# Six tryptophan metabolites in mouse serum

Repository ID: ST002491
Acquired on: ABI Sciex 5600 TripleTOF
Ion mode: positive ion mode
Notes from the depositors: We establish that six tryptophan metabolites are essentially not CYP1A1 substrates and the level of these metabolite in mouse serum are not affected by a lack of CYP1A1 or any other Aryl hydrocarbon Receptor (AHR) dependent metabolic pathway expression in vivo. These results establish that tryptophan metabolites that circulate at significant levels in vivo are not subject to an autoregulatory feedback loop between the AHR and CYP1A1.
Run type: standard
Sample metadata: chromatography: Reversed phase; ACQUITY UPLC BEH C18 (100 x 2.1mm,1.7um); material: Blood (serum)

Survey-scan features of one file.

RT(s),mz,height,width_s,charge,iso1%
1053,822.602,4.9e3,52,1,68
1053,782.057,3.5e3,10,-,-
1055,757.149,4.8e3,62,-,-
1055,792.043,2.7e3,31,-,-
1055,385.168,2.4e3,14,-,-
1055,765.565,2.1e3,12,-,-
1055,874.578,2.1e3,24,-,-
1055,800.543,1.8e3,29,-,-
1055,845.517,1.7e3,10,-,-
1055,820.530,1.7e3,21,2,94
1055,791.535,1.6e3,26,-,-
1057,787.592,5.9e3,29,-,-
1057,823.566,2.1e3,21,-,-
1057,854.570,1.7e3,10,-,-
1060,765.522,7.5e3,12,-,-
1060,788.034,3.7e3,36,-,-
1060,409.249,3.5e3,12,-,-
1060,650.438,3.2e3,33,-,-
1060,798.564,2.7e3,19,-,-
1060,798.023,2.7e3,26,-,-
1060,930.563,1.8e3,21,-,-
1062,760.576,3.9e5,95,-,-
1062,796.536,4.5e3,10,-,-
1062,816.580,3.8e3,26,-,-
1062,795.571,2.5e3,24,-,-
1062,407.252,2.2e3,50,-,-
1062,794.027,2.0e3,14,-,-
1062,411.768,1.8e3,33,-,-
1062,714.547,1.8e3,19,-,-
1062,819.525,1.7e3,10,-,-
1064,780.553,2.3e5,93,1,48
1064,478.329,1.5e4,192,-,-
1064,848.550,6.6e3,29,-,-
1064,800.578,3.2e3,48,-,-
1064,785.530,2.2e3,21,-,-
1067,733.557,1.3e4,90,-,-
1067,756.160,1.2e4,50,-,-
1067,770.064,6.8e3,7,-,-
1067,690.473,2.5e3,12,-,-
1067,846.543,2.1e3,26,-,-
1069,338.342,2.2e5,24,1,26
1069,812.537,6.1e3,10,-,-
1069,754.544,4.8e3,17,1,29
1069,789.037,3.5e3,17,-,-
1069,854.557,3.4e3,10,-,-
1069,623.503,3.4e3,48,-,-
1069,360.324,3.0e3,19,-,-
1069,757.189,2.8e3,14,-,-
1069,760.679,1.8e3,14,-,-
1069,502.327,1.8e3,17,-,-
1069,721.482,1.6e3,10,-,-
1072,842.532,5.3e3,19,1,36
1072,826.540,4.0e3,36,-,-
1072,766.567,2.7e3,21,-,-
1072,758.148,2.7e3,21,-,-
1072,796.521,2.7e3,21,-,-
1072,788.582,2.7e3,14,-,-
1072,849.560,2.4e3,19,-,-
1072,906.573,2.1e3,19,-,-
1074,791.561,1.1e4,48,-,-
1074,705.590,4.9e3,29,-,-
1074,783.073,4.5e3,19,-,-
1074,675.674,3.9e3,21,1,51
1074,814.550,3.7e3,7,-,-
1074,850.584,3.7e3,19,-,-
1074,824.572,3.2e3,14,-,-
1074,797.535,2.9e3,17,-,-
1074,810.532,2.8e3,10,-,-
1074,779.052,2.6e3,24,2,139
1074,409.755,2.4e3,38,-,-
1076,772.549,6.3e3,36,1,58
1076,408.747,4.5e3,112,2,56
1076,848.535,2.7e3,14,-,-
1076,856.579,2.6e3,24,-,-
1076,875.503,2.2e3,31,-,-
1076,469.363,2.0e3,12,-,-
1079,770.565,7.9e3,114,1,38
1079,789.552,5.4e3,26,-,-
1079,338.171,3.1e3,26,-,-
1079,707.468,2.1e3,38,-,-
1079,768.588,1.8e3,17,-,-
1081,759.573,1.4e6,114,-,-
1081,764.523,1.1e4,107,1,65
1081,803.540,8.2e3,55,-,-
1081,778.046,7.0e3,76,-,-
1081,337.167,5.8e3,107,-,-
1081,773.551,3.8e3,14,-,-
1081,763.578,2.8e3,12,-,-
1081,823.556,2.5e3,12,-,-
1081,798.020,1.6e3,17,-,-
1083,761.579,5.1e4,116,-,-
1083,732.554,2.7e4,116,-,-
1083,429.373,9.3e3,69,1,40
1083,792.560,8.5e3,48,-,-
1083,390.774,6.7e3,128,-,-
1083,798.517,3.4e3,21,-,-
1083,823.603,3.4e3,10,-,-
1083,796.531,3.1e3,10,-,-
1083,788.599,2.6e3,24,-,-
1086,774.563,6.8e3,97,-,-
1086,757.170,6.0e3,17,-,-
1086,782.049,3.9e3,33,-,-
1086,811.533,3.6e3,17,-,-
1086,706.595,2.3e3,12,-,-
1086,504.339,2.1e3,17,-,-
1086,757.629,2.1e3,19,-,-
1086,812.049,1.9e3,40,-,-
1086,418.744,1.8e3,26,-,-
1088,811.592,4.3e3,19,-,-
1088,771.056,2.9e3,33,-,-
1091,790.559,1.7e4,59,-,-
1091,755.547,3.4e3,10,-,-
1091,650.437,3.2e3,36,-,-
1091,409.749,3.0e3,31,-,-
1093,758.569,2.0e6,124,-,-
1093,786.532,8.6e3,81,2,93
1093,408.249,4.7e3,119,-,-
1093,874.579,4.6e3,10,-,-
1093,759.472,3.2e3,19,-,-
1093,820.540,2.8e3,14,-,-
1093,339.167,2.8e3,33,-,-
1093,758.147,2.4e3,19,-,-
1093,400.271,1.9e3,14,-,-
1095,758.402,6.3e3,10,-,-
1095,771.576,4.5e3,10,-,-
1095,798.530,4.2e3,29,-,-
1095,827.544,3.8e3,24,-,-
1095,843.515,1.9e3,12,-,-
1095,496.346,1.9e3,19,-,-
1095,783.639,1.7e3,29,-,-
1098,762.581,1.0e4,97,-,-
1098,781.054,7.0e3,19,-,-
1098,391.276,4.5e3,105,-,-
1098,819.598,3.9e3,19,-,-
1098,790.039,3.1e3,17,-,-
1098,342.278,2.4e3,21,2,57
1098,811.548,2.3e3,7,-,-
1098,782.642,2.0e3,21,-,-
1098,717.595,2.0e3,33,-,-
1100,799.538,4.3e3,19,1,67
1100,406.750,3.4e3,119,-,-
1100,826.594,2.7e3,24,-,-
1100,827.526,2.2e3,12,-,-
1100,824.562,2.1e3,14,-,-
1100,480.335,2.1e3,24,-,-
1102,756.155,1.2e4,93,-,-
1102,734.559,5.5e3,33,-,-
1102,849.567,3.5e3,21,-,-
1102,399.766,3.4e3,100,-,-
1102,738.505,3.3e3,55,-,-
1102,789.031,2.5e3,14,-,-
1102,338.169,2.3e3,17,-,-
1102,785.036,2.1e3,17,-,-
1102,751.542,1.8e3,36,-,-
1102,384.369,1.6e3,29,-,-
1105,701.559,1.0e4,29,1,42
1105,771.569,5.7e3,12,-,-
1105,758.177,4.2e3,7,-,-
1105,850.583,2.6e3,17,-,-
1105,838.517,2.1e3,17,-,-
1105,823.536,1.8e3,14,-,-
1105,707.465,1.6e3,19,-,-
1107,777.544,8.2e3,74,-,-
1107,772.545,4.7e3,29,-,-
1107,842.525,3.2e3,29,-,-
1107,706.591,3.1e3,10,-,-
1107,383.364,2.2e3,45,-,-
1107,778.565,2.1e3,10,-,-
1107,844.523,1.6e3,17,-,-
1110,816.570,3.8e3,14,-,-
1110,786.034,3.1e3,26,-,-
1112,782.060,4.7e3,31,-,-
1112,479.331,4.0e3,36,-,-
1112,787.596,3.7e3,31,-,-
1112,775.567,3.6e3,17,-,-
1112,792.549,3.3e3,17,1,66
1112,706.471,2.7e3,33,-,-
1112,789.041,2.4e3,26,-,-
1112,457.347,2.3e3,19,-,-
1114,407.749,7.0e3,140,-,-
1114,750.537,5.0e3,14,-,-
1114,759.652,4.5e3,17,-,-
1114,452.394,3.4e3,17,-,-
1114,801.586,2.8e3,24,-,-
1114,794.531,2.6e3,17,-,-
1114,854.563,2.6e3,33,-,-
1114,771.071,2.5e3,17,-,-
1114,802.042,2.0e3,12,-,-
1114,822.529,1.7e3,33,-,-
1117,792.582,6.9e3,10,-,-
1117,796.539,4.6e3,12,1,29
1117,817.581,3.1e3,40,-,-
1117,410.769,2.7e3,17,-,-
1117,767.569,2.2e3,19,-,-
1119,789.545,6.4e3,50,-,-
1119,786.522,4.9e3,14,-,-
1119,778.545,4.9e3,14,-,-
1119,821.540,2.9e3,14,-,-
1119,816.582,2.6e3,33,-,-
1119,757.612,1.9e3,33,-,-
1119,812.041,1.9e3,21,-,-
1121,774.573,5.1e3,26,-,-
1121,820.589,3.9e3,43,-,-
1121,730.541,3.0e3,45,-,-
1121,457.353,2.7e3,21,-,-
1121,772.563,2.6e3,17,-,-
1121,795.574,2.4e3,14,-,-
1121,184.073,2.2e3,12,-,-
1124,810.592,9.6e3,100,-,-
1124,787.538,4.6e3,17,-,-
1124,823.569,2.7e3,21,-,-
1124,811.040,1.9e3,19,-,-
1126,824.578,3.6e3,14,-,-
1126,746.556,3.1e3,21,-,-
1126,706.463,3.0e3,105,-,-
1126,822.605,2.6e3,17,-,-
1126,768.586,2.4e3,19,-,-
1126,754.534,2.4e3,31,-,-
1126,540.447,2.4e3,19,-,-
1126,496.422,2.0e3,31,-,-
1126,420.756,1.8e3,12,-,-
1126,876.591,1.7e3,24,-,-
1126,864.519,1.7e3,19,-,-
1126,861.496,1.7e3,14,-,-
1129,831.573,1.1e4,50,-,-
1129,748.527,4.1e3,48,-,-
1129,835.596,2.8e3,33,-,-
1129,339.161,2.4e3,12,-,-
1129,850.464,2.2e3,21,-,-
1129,413.320,1.8e3,14,-,-
1129,788.599,1.6e3,36,-,-
1131,744.553,8.5e3,50,-,-
1131,798.534,4.7e3,14,2,83
1131,419.748,3.7e3,38,-,-
1131,850.584,3.6e3,14,-,-
1131,778.536,3.3e3,29,-,-
1131,816.564,3.0e3,17,-,-
1131,783.058,2.9e3,31,-,-
1131,406.745,2.7e3,24,2,78
1131,757.135,2.3e3,19,-,-
1133,782.070,4.3e3,21,-,-
1133,796.547,4.2e3,7,-,-
1133,608.462,3.6e3,12,-,-
1133,858.594,3.5e3,21,-,-
1133,767.582,3.1e3,17,-,-
1133,391.776,2.8e3,33,-,-
1133,780.097,2.5e3,24,-,-
1133,772.582,1.8e3,14,-,-
1136,784.584,1.6e5,135,1,42
1136,398.762,1.4e4,93,2,51
1136,792.555,4.9e3,24,2,83
1136,823.536,3.4e3,17,-,-
1136,749.531,3.2e3,12,1,75
1136,880.480,3.1e3,17,-,-
1136,791.051,3.1e3,12,-,-
1136,731.551,2.9e3,17,-,-
1136,755.542,2.7e3,24,-,-
1136,799.542,2.1e3,26,-,-
1136,792.601,1.7e3,40,-,-
1138,782.569,2.9e5,62,1,49
1138,764.520,6.6e3,26,-,-
1138,745.555,4.8e3,33,-,-
1138,800.579,4.2e3,21,-,-
1138,750.543,4.2e3,21,-,-
1138,819.592,3.8e3,14,-,-
1138,811.538,3.0e3,21,-,-
1138,788.041,2.8e3,10,2,114
1138,866.518,2.8e3,7,-,-
1138,846.546,2.7e3,29,-,-
1138,776.569,2.5e3,19,-,-
1138,798.570,2.3e3,17,-,-
1138,758.163,2.0e3,17,-,-
1138,822.587,1.8e3,24,-,-
1140,756.554,1.6e4,38,-,-
1140,802.550,4.1e3,17,-,-
1140,799.528,3.0e3,14,2,121
1140,813.540,2.4e3,12,-,-
1140,397.185,2.1e3,33,-,-
1140,810.534,1.9e3,17,-,-
1140,403.780,1.8e3,29,2,59
1143,828.552,5.3e3,17,1,59
1143,826.537,3.1e3,24,-,-
1143,849.562,2.7e3,36,-,-
1143,716.520,2.6e3,24,-,-
1143,820.530,2.3e3,26,-,-
1143,403.276,2.2e3,24,-,-
1143,738.509,2.1e3,10,-,-
1143,862.506,1.9e3,17,-,-
1143,755.551,1.7e3,24,-,-
1145,804.553,3.1e4,97,1,51
1145,410.762,6.5e3,26,2,51
1145,748.532,4.6e3,55,-,-
1145,822.552,4.1e3,17,-,-
1145,842.521,2.9e3,19,-,-
1145,812.544,2.8e3,24,-,-
1145,796.523,2.6e3,14,-,-
1145,402.774,2.4e3,26,-,-
1145,479.329,2.1e3,14,-,-
1145,801.572,1.9e3,24,-,-
1145,852.552,1.9e3,36,-,-
1145,779.537,1.8e3,31,-,-
1145,496.338,1.7e3,12,-,-
1145,789.022,1.6e3,19,-,-
1148,411.769,3.4e3,33,2,70
1148,790.052,2.7e3,17,-,-
1148,849.549,2.5e3,17,-,-
1148,337.170,1.9e3,17,-,-
1148,813.030,1.7e3,33,-,-
1148,402.769,1.6e3,21,-,-
1150,794.056,1.9e3,17,2,137
1150,824.559,1.7e3,12,-,-
1155,881.485,2.1e3,14,-,-
1157,369.352,3.1e4,33,1,33
1174,241.884,5.9e3,17,1,21
1176,81.937,2.9e3,31,-,-
1178,122.964,1.4e4,26,1,9
1181,363.791,2.4e3,21,-,-
1181,287.889,2.3e3,21,-,-
1181,277.861,1.6e3,24,-,-
1183,246.863,3.5e3,21,-,-
